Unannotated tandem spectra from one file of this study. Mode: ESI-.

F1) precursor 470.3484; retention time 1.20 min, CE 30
111.0802(100.0), 173.0807(95.8), 352.3626(55.0), 435.8763(51.9), 439.3865(49.1), 347.4102(47.7), 155.0886(47.1), 156.1263(45.8), 279.2137(44.7), 187.2104(43.7)

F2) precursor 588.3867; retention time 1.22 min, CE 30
61.9871(100.0), 209.2338(6.1), 209.2245(5.6), 155.8851(4.7), 126.8365(4.2), 145.0930(4.1), 80.0501(4.1)

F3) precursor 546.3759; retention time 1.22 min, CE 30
61.9871(100.0), 264.1668(3.6), 528.8516(3.4), 113.9888(3.3)

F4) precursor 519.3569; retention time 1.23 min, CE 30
445.1866(100.0), 429.3434(99.4), 186.1132(90.6), 369.7005(90.2), 467.4091(88.8), 287.0866(86.7), 284.9970(83.7)

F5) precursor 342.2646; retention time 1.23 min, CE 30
142.9911(100.0), 296.7809(98.8), 116.1458(97.3), 86.0853(94.5), 122.8889(90.9)

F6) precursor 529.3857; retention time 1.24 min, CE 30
209.2287(100.0), 63.9331(69.6), 71.9854(69.5), 212.1167(66.6), 61.0724(54.4), 54.9985(53.9), 175.7951(51.8), 177.0757(49.7)

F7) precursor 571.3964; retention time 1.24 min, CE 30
71.0423(100.0), 63.0814(90.9), 275.8655(89.1), 440.7003(86.8), 60.0896(82.3), 63.0109(80.4), 71.0212(79.8), 139.8857(76.5), 127.1560(69.9), 100.9154(67.8)

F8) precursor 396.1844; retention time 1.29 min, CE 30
115.9193(100.0), 209.2318(15.0), 257.8993(14.6), 116.9267(12.6), 360.8550(11.8), 67.9905(11.7), 257.8839(11.5), 67.9193(11.4), 105.1347(11.4), 77.0277(11.3)

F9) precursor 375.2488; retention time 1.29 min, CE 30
61.9871(100.0), 236.0190(27.8), 77.8880(24.6), 159.0811(24.1), 262.7667(23.8), 163.8568(23.0), 175.1572(22.7), 247.9991(22.6), 60.0434(22.5), 204.1653(22.1)

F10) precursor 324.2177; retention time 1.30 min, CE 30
324.2174(100.0), 169.1227(36.7), 209.2328(34.1), 301.3260(22.8), 82.0626(21.0), 235.0543(19.0)

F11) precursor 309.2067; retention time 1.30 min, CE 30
247.2061(100.0), 291.1961(88.0), 291.1448(77.2), 209.2302(65.7), 193.1593(49.4), 211.1700(48.0), 309.2054(40.4), 141.0311(39.5), 71.0328(37.5), 229.2790(36.6)

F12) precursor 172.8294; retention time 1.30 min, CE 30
172.8298(100.0), 145.9091(10.4), 106.1455(8.9), 54.9333(8.7), 58.9117(8.5), 53.0019(8.3), 114.9993(8.3)
